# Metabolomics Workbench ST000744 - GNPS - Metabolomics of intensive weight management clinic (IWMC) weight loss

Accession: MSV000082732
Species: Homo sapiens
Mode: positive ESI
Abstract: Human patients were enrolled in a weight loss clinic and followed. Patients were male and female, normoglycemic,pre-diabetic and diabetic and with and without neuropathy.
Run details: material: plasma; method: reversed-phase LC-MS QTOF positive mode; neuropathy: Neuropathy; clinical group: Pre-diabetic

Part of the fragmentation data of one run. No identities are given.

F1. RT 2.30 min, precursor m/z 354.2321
Low, up to 5%: m/z 88.1107, 103.0736, 175.1388, 203.1194, 216.1487, 313.1694, 313.2118, 319.1826, 319.2727, 336.2958, 336.3268, 337.2588, 337.3068
Mid, 5 to 25%: m/z 296.1990, 336.2304, 337.2191
High, 25 to 60%: m/z 354.2333
Top, over 60%: m/z 295.1955

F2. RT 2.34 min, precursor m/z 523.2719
Low, up to 5%: m/z 184.0702, 319.2630, 327.1983, 331.1436, 331.1598, 403.2012, 463.2341, 463.2581, 487.3882, 487.4308, 505.3477, 506.3671
Mid, 5 to 25%: m/z 59.0624, 235.1509, 403.2318, 469.3895, 505.4310
Top, over 60%: m/z 523.2714

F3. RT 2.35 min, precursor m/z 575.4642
Low, up to 5%: m/z 150.0299, 279.2232, 296.1814, 389.3445, 403.3701, 461.3663, 547.3602, 557.3730
Mid, 5 to 25%: m/z 149.0219, 205.0856, 206.0904, 487.2830, 539.4526, 546.3465
High, 25 to 60%: m/z 279.1602, 280.1634, 557.4561
Top, over 60%: m/z 575.4705

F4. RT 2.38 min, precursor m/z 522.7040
Low, up to 5%: m/z 86.0957, 205.1558
Mid, 5 to 25%: m/z 59.0617, 185.0735, 384.3078, 403.2051, 403.2266, 463.1771, 463.2257, 487.4196, 505.4019, 505.4527
High, 25 to 60%: m/z 104.1054, 459.2215, 504.3432, 504.4153, 505.4186
Top, over 60%: m/z 184.0753

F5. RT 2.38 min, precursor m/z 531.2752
Low, up to 5%: m/z 104.1077, 157.1020, 199.1136, 235.1470, 237.1651, 243.1020, 279.1226, 307.1175, 342.3067, 471.3009, 529.5886
Mid, 5 to 25%: m/z 133.0647, 263.1286, 397.1999, 411.1781, 472.3085
High, 25 to 60%: m/z 119.0852
Top, over 60%: m/z 531.2759

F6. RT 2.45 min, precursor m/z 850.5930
Low, up to 5%: m/z 104.1074, 262.0831, 551.4921, 577.5290, 847.8391
Mid, 5 to 25%: m/z 465.2372, 487.2832, 568.3381
High, 25 to 60%: m/z 546.3533
Top, over 60%: m/z 850.5912

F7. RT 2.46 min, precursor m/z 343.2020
Low, up to 5%: m/z 59.0601, 95.0872, 127.0867, 240.2262, 240.2415, 302.1857, 325.1950, 325.3187, 326.3036
Mid, 5 to 25%: m/z 163.0753, 285.1774, 301.1425, 325.2080, 326.3166
Top, over 60%: m/z 302.1441, 343.2065

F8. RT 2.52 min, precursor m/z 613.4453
Low, up to 5%: m/z 297.2431, 335.1225, 435.3537, 540.3024, 542.4620, 553.2665, 577.4674
Mid, 5 to 25%: m/z 279.2315, 280.2350, 298.2483, 315.2516, 316.2591, 392.3574, 406.3732, 436.3517
High, 25 to 60%: m/z 560.4780
Top, over 60%: m/z 578.4875, 596.4981

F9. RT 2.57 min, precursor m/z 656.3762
Low, up to 5%: m/z 394.0892, 526.1843, 581.2405, 637.2994, 638.3065
Mid, 5 to 25%: m/z 527.1846, 582.2451
High, 25 to 60%: m/z 583.2495
Top, over 60%: m/z 639.3116

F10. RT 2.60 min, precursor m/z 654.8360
Low, up to 5%: m/z 337.0231, 393.0872, 394.0893, 469.1178, 470.1208, 654.8301
Mid, 5 to 25%: m/z 525.1812, 526.1835
High, 25 to 60%: m/z 581.2429, 582.2468
Top, over 60%: m/z 637.3051, 638.3091

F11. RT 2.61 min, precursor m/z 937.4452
Low, up to 5%: m/z 655.3400, 877.2487
High, 25 to 60%: m/z 301.1407
Top, over 60%: m/z 659.2874, 937.4389

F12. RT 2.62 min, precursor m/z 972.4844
Low, up to 5%: m/z 525.1780, 582.2440
Mid, 5 to 25%: m/z 581.2422, 638.3115, 655.3349
High, 25 to 60%: m/z 654.3318, 972.4807
Top, over 60%: m/z 637.3046

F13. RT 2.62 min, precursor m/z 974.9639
Low, up to 5%: m/z 525.1832, 582.2398, 639.3112, 640.3167, 655.3399, 656.3318, 966.4384, 966.9614
Mid, 5 to 25%: m/z 581.2426, 638.3046, 654.3315, 660.2877
Top, over 60%: m/z 637.3050, 659.2869, 974.9583

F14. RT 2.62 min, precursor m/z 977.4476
Low, up to 5%: m/z 638.3031, 639.3214, 659.7792, 661.3006
Mid, 5 to 25%: m/z 660.2950
Top, over 60%: m/z 659.2869, 977.4333

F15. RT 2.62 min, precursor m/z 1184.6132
Low, up to 5%: m/z 119.0846, 263.1261, 307.1170, 397.1999, 411.1834, 581.2397, 654.3362
Mid, 5 to 25%: m/z 548.3008, 637.3022
High, 25 to 60%: m/z 1184.6017
Top, over 60%: m/z 531.2737

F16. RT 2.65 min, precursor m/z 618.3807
Low, up to 5%: m/z 88.0757, 119.0869, 263.1317, 337.2364, 338.2376, 339.2505, 340.2563, 616.4813
Mid, 5 to 25%: m/z 88.1124, 531.2752
Top, over 60%: m/z 618.3778

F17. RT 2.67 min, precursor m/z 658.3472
Low, up to 5%: m/z 526.1873, 527.1867, 528.1813, 529.1880, 581.2435, 582.2427, 583.2474, 637.3134, 638.2886, 655.3495, 656.3347
Mid, 5 to 25%: m/z 584.2556, 585.2560, 638.3158, 639.3146, 640.3143
High, 25 to 60%: m/z 658.3408
Top, over 60%: m/z 641.3163

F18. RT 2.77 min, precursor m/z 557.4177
Low, up to 5%: m/z 89.0615, 133.0841, 159.0829, 177.1119, 219.1743, 221.1435, 309.1921, 353.2218, 428.2538, 428.2775, 521.4425, 522.4213, 539.4341, 540.2338, 549.4012
Mid, 5 to 25%: m/z 540.2718, 548.9005
Top, over 60%: m/z 557.4197

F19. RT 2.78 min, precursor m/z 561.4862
Low, up to 5%: m/z 59.0642, 223.1710, 307.2605, 501.2991, 502.2997, 502.3313, 544.4539, 559.5416
Mid, 5 to 25%: m/z 543.4698, 543.4973
Top, over 60%: m/z 561.4890

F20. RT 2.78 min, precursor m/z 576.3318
Mid, 5 to 25%: m/z 184.0719, 263.1294, 280.1604, 331.2728, 377.0880, 404.3639, 411.1806, 523.4568, 540.4284, 540.4514, 544.4059, 559.2591, 559.3207
High, 25 to 60%: m/z 119.0855, 397.1949, 531.3037
Top, over 60%: m/z 531.2770, 558.4606

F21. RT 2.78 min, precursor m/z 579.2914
Low, up to 5%: m/z 59.0604, 71.0894, 89.0593, 133.0848, 177.1135, 301.0820, 341.7769, 419.3917, 543.4582, 543.4941
Mid, 5 to 25%: m/z 561.4844, 570.9149, 579.2928
Top, over 60%: m/z 301.1410

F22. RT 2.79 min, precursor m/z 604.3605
Low, up to 5%: m/z 119.0882, 227.1261, 321.2652, 323.2732, 323.2884, 325.2858, 551.4695, 569.4424, 587.4230
Mid, 5 to 25%: m/z 74.0993, 324.2899, 325.2705, 326.2722, 531.2781
Top, over 60%: m/z 604.3608

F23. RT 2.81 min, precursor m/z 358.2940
Low, up to 5%: m/z 88.1163, 102.1299, 152.0592, 177.1293, 212.2388, 228.0928, 229.0450, 256.2643, 291.2766, 309.2694, 341.1733, 341.1952, 341.3109
Mid, 5 to 25%: m/z 87.0453, 256.9652, 298.2731
High, 25 to 60%: m/z 341.0975
Top, over 60%: m/z 358.2963

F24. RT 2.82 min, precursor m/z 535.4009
Low, up to 5%: m/z 89.0599, 177.1115, 221.1418, 225.2574, 237.1782, 265.1643, 313.3077, 353.2192, 357.3367, 363.1774, 406.2503, 414.7694, 518.3655, 518.4158
Mid, 5 to 25%: m/z 133.0852, 527.3906
High, 25 to 60%: m/z 526.8873
Top, over 60%: m/z 535.3998

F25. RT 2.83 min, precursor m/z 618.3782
Low, up to 5%: m/z 88.0768, 119.0851, 263.1302, 337.2276, 337.2406, 338.2337, 339.2522, 340.2612, 382.1710, 397.1896, 397.2109, 455.3890, 558.3726, 560.3946, 616.4944
Mid, 5 to 25%: m/z 88.1131, 531.2755
Top, over 60%: m/z 618.3752

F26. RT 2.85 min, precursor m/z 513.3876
Low, up to 5%: m/z 89.0600, 117.0910, 221.1355, 240.2345, 313.3103, 357.3327, 459.2741, 503.2913, 503.3177, 505.3926
Mid, 5 to 25%: m/z 133.0861, 177.1116, 384.2431, 392.7534, 496.4014, 505.3711
High, 25 to 60%: m/z 504.8741
Top, over 60%: m/z 513.3891

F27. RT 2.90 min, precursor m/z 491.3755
Low, up to 5%: m/z 59.0611, 177.1087, 199.1263, 269.2803, 313.3019, 456.3402, 473.3441, 473.3748, 474.3009, 474.3555
Mid, 5 to 25%: m/z 89.0617, 133.0848, 362.2203, 370.7251, 474.3369, 483.3550
High, 25 to 60%: m/z 482.8566
Top, over 60%: m/z 491.3722

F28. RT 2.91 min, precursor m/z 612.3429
Mid, 5 to 25%: m/z 185.1109, 263.2351, 281.2502, 357.3604, 375.3625, 391.3563, 405.3742, 417.3595, 435.3438, 513.4852, 531.4738
High, 25 to 60%: m/z 279.2321, 297.2434, 315.2531, 559.4751, 612.3463
Top, over 60%: m/z 577.4798, 595.4939

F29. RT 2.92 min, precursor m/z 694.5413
Low, up to 5%: m/z 407.2509, 634.4451, 658.4243, 677.5026
High, 25 to 60%: m/z 694.5376
Top, over 60%: m/z 579.5327

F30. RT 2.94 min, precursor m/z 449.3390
Low, up to 5%: m/z 239.1423, 344.9579, 389.2712, 431.3623
Mid, 5 to 25%: m/z 431.3447
High, 25 to 60%: m/z 59.0621
Top, over 60%: m/z 449.3410

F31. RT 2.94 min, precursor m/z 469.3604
Low, up to 5%: m/z 177.1059, 265.1693, 283.1721, 284.1796, 434.3936, 459.2732
Mid, 5 to 25%: m/z 89.0581, 133.0850, 313.3068, 340.2038, 348.7181, 406.3711, 416.3581, 434.3745, 452.3265, 452.3755
High, 25 to 60%: m/z 460.8506
Top, over 60%: m/z 469.3607

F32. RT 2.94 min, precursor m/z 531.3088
Low, up to 5%: m/z 91.0538, 129.0538, 135.0786, 199.1107, 237.1641, 243.1006, 253.1661, 261.1129, 277.1068, 279.1263, 295.1198
Mid, 5 to 25%: m/z 133.0641, 235.1477, 263.1278, 307.1187, 411.1798
High, 25 to 60%: m/z 397.2019
Top, over 60%: m/z 119.0850

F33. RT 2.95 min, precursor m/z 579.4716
Low, up to 5%: m/z 59.0630, 300.1881, 543.4615
Mid, 5 to 25%: m/z 561.4944
Top, over 60%: m/z 301.1410

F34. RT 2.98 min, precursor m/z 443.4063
Mid, 5 to 25%: m/z 59.0627, 69.0693, 97.0996, 265.2535, 283.2600, 301.1441, 323.2270, 338.9969, 371.3659, 383.2417, 389.3851, 390.3504, 408.3663, 408.3942, 426.3770
High, 25 to 60%: m/z 425.3979
Top, over 60%: m/z 407.3895, 443.4015

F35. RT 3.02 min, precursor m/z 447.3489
Low, up to 5%: m/z 59.0611, 199.1257, 221.1571, 326.7086, 415.2516, 430.3921
Mid, 5 to 25%: m/z 89.0612, 133.0826, 177.1060, 313.3136, 318.1985, 318.7105, 411.2490, 429.3518, 430.3174, 439.3289
High, 25 to 60%: m/z 438.8396
Top, over 60%: m/z 447.3516

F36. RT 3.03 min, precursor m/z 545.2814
Low, up to 5%: m/z 98.9873, 144.9421, 165.0324, 295.2251
Mid, 5 to 25%: m/z 183.0403, 379.1068
High, 25 to 60%: m/z 229.0032, 545.2787
Top, over 60%: m/z 435.1687

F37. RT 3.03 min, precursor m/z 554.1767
Low, up to 5%: m/z 73.0477, 207.0422, 265.0164, 552.4729
Mid, 5 to 25%: m/z 223.0612, 266.9962, 297.0805, 419.1847, 420.1869, 445.1151, 519.1355, 519.4418
High, 25 to 60%: m/z 281.0547
Top, over 60%: m/z 355.0704, 371.1004

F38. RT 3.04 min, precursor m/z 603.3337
Low, up to 5%: m/z 59.0627, 228.9994, 321.2732, 545.2808
Mid, 5 to 25%: m/z 323.2762, 435.1726
Top, over 60%: m/z 603.3374

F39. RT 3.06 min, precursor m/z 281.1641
Low, up to 5%: m/z 65.0399, 94.0370, 121.0274, 122.0313, 123.0348, 127.0897, 205.0850, 263.2400
Mid, 5 to 25%: m/z 206.0876, 207.0908, 281.1673
High, 25 to 60%: m/z 149.0230
Top, over 60%: m/z 150.0256, 151.0280

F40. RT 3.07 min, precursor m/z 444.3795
Low, up to 5%: m/z 135.1107, 139.0814, 255.2398, 309.2176, 345.2936, 363.2952, 384.2624, 427.3492
Mid, 5 to 25%: m/z 310.2150, 324.2221, 363.3598, 384.2395, 409.3596, 409.3901, 427.3308
High, 25 to 60%: m/z 59.0622, 381.3766
Top, over 60%: m/z 444.3787

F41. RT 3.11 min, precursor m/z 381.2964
Low, up to 5%: m/z 88.1105, 103.0910, 131.0819, 149.0307, 363.2465, 363.3138
Mid, 5 to 25%: m/z 102.1279, 103.1319, 279.0869, 323.2194, 323.2372
Top, over 60%: m/z 381.2969

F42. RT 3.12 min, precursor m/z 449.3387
Low, up to 5%: m/z 97.0100, 147.0259, 307.2465, 387.1449, 405.2631, 414.3519, 431.3526, 431.4051, 432.3357
Mid, 5 to 25%: m/z 104.9910, 243.0193, 315.2250, 389.2481, 389.2648, 389.2778, 417.1608
High, 25 to 60%: m/z 59.0623
Top, over 60%: m/z 367.2805

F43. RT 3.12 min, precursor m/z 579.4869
Low, up to 5%: m/z 300.1877
Mid, 5 to 25%: m/z 561.4914
Top, over 60%: m/z 301.1409

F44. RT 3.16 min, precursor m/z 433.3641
Low, up to 5%: m/z 88.1160, 119.0838, 120.0887, 121.0476, 135.0777, 136.0823, 137.1335, 151.0770, 261.9640, 282.1360, 303.2162, 397.3216
Mid, 5 to 25%: m/z 367.2823, 373.2941, 415.3594, 416.2140
Top, over 60%: m/z 433.3683

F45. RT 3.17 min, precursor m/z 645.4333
Low, up to 5%: m/z 301.0828, 307.2472, 337.2372, 365.2472, 367.3136, 585.2510, 585.4315
Mid, 5 to 25%: m/z 367.2819, 585.4020
High, 25 to 60%: m/z 645.4378
Top, over 60%: m/z 301.1408

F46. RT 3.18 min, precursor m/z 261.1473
Low, up to 5%: m/z 160.0362
Mid, 5 to 25%: m/z 122.0986, 140.0037, 141.0021, 158.0897, 158.9969, 159.0352, 160.0175, 200.0171, 201.0645, 226.1482, 226.1736, 244.1944
High, 25 to 60%: m/z 159.9975
Top, over 60%: m/z 98.9763

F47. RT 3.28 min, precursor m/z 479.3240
Low, up to 5%: m/z 88.0755, 89.0711, 309.2116, 391.2791, 391.2910, 397.2205, 413.2697, 419.2346, 443.3541, 443.4000, 461.3328, 461.3655, 461.3985, 461.4283
Mid, 5 to 25%: m/z 59.0623, 89.1151
High, 25 to 60%: m/z 88.1127
Top, over 60%: m/z 479.3266

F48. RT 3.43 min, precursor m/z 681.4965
Low, up to 5%: m/z 89.0589, 133.0849, 175.0927, 177.1104, 219.1213, 221.1357, 309.2088, 341.3477, 353.2192, 385.3572, 573.3585, 607.2603, 673.4974, 679.3096, 679.3428, 679.7216
Mid, 5 to 25%: m/z 672.9830
Top, over 60%: m/z 681.4907

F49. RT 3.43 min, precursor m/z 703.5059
Low, up to 5%: m/z 89.0590, 133.0829, 133.0923, 177.1146, 184.0762, 221.1419, 643.4145, 686.5408, 695.0160, 695.4787
Mid, 5 to 25%: m/z 301.1433, 425.3188, 662.2962
Top, over 60%: m/z 703.5101

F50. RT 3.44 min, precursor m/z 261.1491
Low, up to 5%: m/z 160.0364, 201.0726
Mid, 5 to 25%: m/z 54.9868, 140.0114, 141.0013, 141.0104, 144.9293, 201.0586
High, 25 to 60%: m/z 99.9783, 140.0000, 158.9982, 159.0374, 160.0009
Top, over 60%: m/z 98.9753

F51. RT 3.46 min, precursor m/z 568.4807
Low, up to 5%: m/z 89.0614, 133.0828, 173.1198, 265.2198, 279.2214, 279.2476, 327.2019, 415.3499, 473.4437, 505.4433, 551.3569
Mid, 5 to 25%: m/z 177.1150, 487.4570, 497.4389, 515.4438
High, 25 to 60%: m/z 551.4625
Top, over 60%: m/z 533.4542, 568.4836

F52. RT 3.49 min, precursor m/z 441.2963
Low, up to 5%: m/z 379.0214, 381.2855, 383.3323, 405.3647, 406.3651, 406.3995, 423.3325, 423.3912, 424.2433, 424.3398
Mid, 5 to 25%: m/z 59.0624, 321.2124, 323.2248, 381.1162, 383.3091, 406.3819, 424.3929
Top, over 60%: m/z 441.3016

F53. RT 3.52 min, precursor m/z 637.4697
Low, up to 5%: m/z 89.0602, 133.0858, 177.1120, 221.1363, 265.1637, 309.1927, 341.3461, 355.7915, 385.3629, 397.2386, 502.8137, 525.1764, 581.2462, 591.3486, 629.4570, 635.4340
Mid, 5 to 25%: m/z 628.9557
Top, over 60%: m/z 637.4686

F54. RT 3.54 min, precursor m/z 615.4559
Low, up to 5%: m/z 89.0599, 133.0856, 177.1113, 221.1383, 265.1676, 281.2464, 282.2534, 309.1917, 317.2696, 341.3459, 385.3703, 397.2466, 480.8007, 580.4976, 598.5158, 607.4436
Mid, 5 to 25%: m/z 606.9420
Top, over 60%: m/z 615.4557

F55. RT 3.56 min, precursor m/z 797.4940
Low, up to 5%: m/z 250.1020, 292.1500, 362.1703, 380.1639, 404.2060, 411.1826, 422.2116, 448.1907, 541.2507, 660.4421
Mid, 5 to 25%: m/z 704.4355
High, 25 to 60%: m/z 678.4532
Top, over 60%: m/z 797.4902

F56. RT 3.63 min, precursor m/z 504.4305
Low, up to 5%: m/z 59.0645, 145.1003, 167.0341, 205.1315, 313.2587, 327.2944, 341.2401, 391.2657, 391.2869, 428.4050, 469.3386
Mid, 5 to 25%: m/z 149.0212, 164.0871, 165.0899, 469.3604
High, 25 to 60%: m/z 446.3752
Top, over 60%: m/z 428.3632, 504.4268

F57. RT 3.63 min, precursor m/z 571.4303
Low, up to 5%: m/z 89.0601, 133.0841, 155.0983, 175.0952, 177.1114, 221.1374, 265.1610, 341.3483, 353.2272, 413.2646, 428.2628, 436.7719, 500.4529, 511.3607, 563.4214, 564.3516
Mid, 5 to 25%: m/z 562.9131
Top, over 60%: m/z 571.4265

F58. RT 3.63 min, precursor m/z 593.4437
Low, up to 5%: m/z 73.0687, 89.0614, 133.0863, 155.0927, 177.1157, 243.1455, 293.2154, 297.2326, 450.2807, 533.2620, 558.4695, 576.3582, 576.4971
Mid, 5 to 25%: m/z 279.2305, 576.4767, 584.9286, 585.4256
Top, over 60%: m/z 593.4412

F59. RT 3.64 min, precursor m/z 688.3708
Low, up to 5%: m/z 392.2910, 403.2151, 415.2361, 653.4975
Mid, 5 to 25%: m/z 149.0230, 285.1664, 391.2842, 393.2900, 395.2046, 413.2183, 431.2313, 483.1904, 511.2591, 549.2661, 671.4870
High, 25 to 60%: m/z 551.2831, 671.3500
Top, over 60%: m/z 688.3704

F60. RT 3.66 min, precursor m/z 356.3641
Low, up to 5%: m/z 88.1087, 88.1165, 149.0234, 161.0949, 177.0873, 201.9643, 264.1455, 303.3103, 338.2384, 339.2138, 339.2968
Mid, 5 to 25%: m/z 253.1336, 298.3087, 338.3441, 339.2831
High, 25 to 60%: m/z 59.0628, 339.3295
Top, over 60%: m/z 356.3595

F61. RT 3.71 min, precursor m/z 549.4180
Low, up to 5%: m/z 89.0597, 279.2358, 291.1188, 377.1269, 414.7648, 489.3299, 514.4437, 532.2859, 532.3860
Mid, 5 to 25%: m/z 133.0856, 265.1662, 317.1034, 489.2545, 531.4415, 532.4374, 541.4058
High, 25 to 60%: m/z 540.9058
Top, over 60%: m/z 549.4172

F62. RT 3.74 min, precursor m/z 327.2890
Mid, 5 to 25%: m/z 59.0635, 77.0364, 88.1144, 119.0859, 152.0582, 171.0799, 215.0308, 228.0896, 233.0356, 266.8936, 286.1681, 309.2781
High, 25 to 60%: m/z 80.9769, 174.9945, 215.0248, 251.0403
Top, over 60%: m/z 98.9830, 251.0009

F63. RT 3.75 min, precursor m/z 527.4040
Low, up to 5%: m/z 89.0602, 133.0843, 177.1104, 221.1385, 243.1588, 265.1555, 309.1958, 384.2344, 385.3740, 397.2397, 459.2805, 503.3010, 510.2175, 510.3842, 519.3942, 525.7372
High, 25 to 60%: m/z 518.8890
Top, over 60%: m/z 527.4028

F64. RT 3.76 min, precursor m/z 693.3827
Low, up to 5%: m/z 174.1239, 303.1583, 414.3163, 587.7539, 633.2071, 633.2584, 633.4177, 658.3961
Mid, 5 to 25%: m/z 59.0615, 303.1488, 633.3406, 633.4477
High, 25 to 60%: m/z 301.1450, 302.1469, 413.2669
Top, over 60%: m/z 414.2661, 415.2726

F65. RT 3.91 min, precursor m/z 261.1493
Mid, 5 to 25%: m/z 54.9885, 56.9652, 142.0874, 143.0764, 158.9956, 159.0360, 160.0333, 200.0562, 200.8936, 201.0603, 201.0717, 219.0467, 220.0976, 226.1471
High, 25 to 60%: m/z 99.9782, 140.0007, 141.0054
Top, over 60%: m/z 98.9750

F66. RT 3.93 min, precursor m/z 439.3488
Low, up to 5%: m/z 133.0852, 243.1551, 389.3424, 403.3522, 421.3399, 421.3988, 422.3343
Mid, 5 to 25%: m/z 89.0600, 177.1149, 333.3176, 379.1196, 398.2886, 398.3111, 407.3631, 421.3805, 422.3176
High, 25 to 60%: m/z 430.8359
Top, over 60%: m/z 439.3472

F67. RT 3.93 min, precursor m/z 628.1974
Low, up to 5%: m/z 149.0467, 577.1262, 593.1481, 593.1724, 611.3428
Mid, 5 to 25%: m/z 207.0313, 223.0642, 266.9988, 281.0511, 297.0841, 341.0153, 429.0877, 611.1715, 611.2933
High, 25 to 60%: m/z 445.1195
Top, over 60%: m/z 355.0693, 371.1017, 628.1968

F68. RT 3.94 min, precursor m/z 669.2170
Low, up to 5%: m/z 238.1667, 278.1612, 279.0919, 279.1107, 301.1415, 540.3273, 596.3367, 608.8888, 609.4131, 616.1913
Mid, 5 to 25%: m/z 59.0627, 203.1394, 413.2629, 596.3633, 596.3922, 609.3399
Top, over 60%: m/z 219.1739

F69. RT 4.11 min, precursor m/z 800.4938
Low, up to 5%: m/z 59.0619, 149.0224, 150.0259, 167.0330, 262.1552, 279.1611, 409.3310, 410.3104, 413.2553, 413.2745, 414.2833, 740.4447, 765.5882, 782.5555
Mid, 5 to 25%: m/z 391.2846, 392.2882, 393.2918
Top, over 60%: m/z 800.4966

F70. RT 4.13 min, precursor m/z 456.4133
Mid, 5 to 25%: m/z 189.1682, 263.2377, 279.2321, 302.1381, 327.2502, 389.3433, 396.2943, 407.3563, 414.2598, 414.2800, 421.3618, 421.3846, 421.4069
High, 25 to 60%: m/z 299.2631, 456.4068
Top, over 60%: m/z 281.2490, 415.2729, 439.3742

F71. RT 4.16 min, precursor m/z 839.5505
Low, up to 5%: m/z 59.0629, 404.2167, 541.2496, 586.3022, 631.8688, 688.4488, 688.4657, 778.9211, 779.3376, 779.3751, 779.4175, 803.3755
Mid, 5 to 25%: m/z 413.2639, 449.3389, 662.4606
High, 25 to 60%: m/z 781.4927
Top, over 60%: m/z 839.5551

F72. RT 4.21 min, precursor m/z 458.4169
Mid, 5 to 25%: m/z 125.0252, 153.0131, 173.0400, 357.2702, 369.3301, 377.3303, 391.3568, 397.2750, 405.3601, 409.3278, 423.3825, 440.3436, 441.3474, 441.4009
High, 25 to 60%: m/z 398.3048, 441.3140
Top, over 60%: m/z 88.1122, 458.4216

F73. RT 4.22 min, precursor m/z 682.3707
Low, up to 5%: m/z 88.1116, 235.1446, 279.1222, 307.1140, 307.1304, 411.1665, 411.1902, 441.2201, 665.4440
Mid, 5 to 25%: m/z 119.0867, 133.0641, 237.1637, 429.1900, 441.1919, 531.2761, 545.2549
High, 25 to 60%: m/z 665.3492
Top, over 60%: m/z 641.2772

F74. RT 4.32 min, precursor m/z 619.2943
Low, up to 5%: m/z 59.0620, 117.0145, 229.1730, 321.2274, 339.2447, 514.9517, 556.9812, 558.9559, 559.1301, 559.2302, 589.2593, 601.4863, 602.4437, 617.4429, 617.5218
Mid, 5 to 25%: m/z 589.2814, 601.4551
Top, over 60%: m/z 619.2965
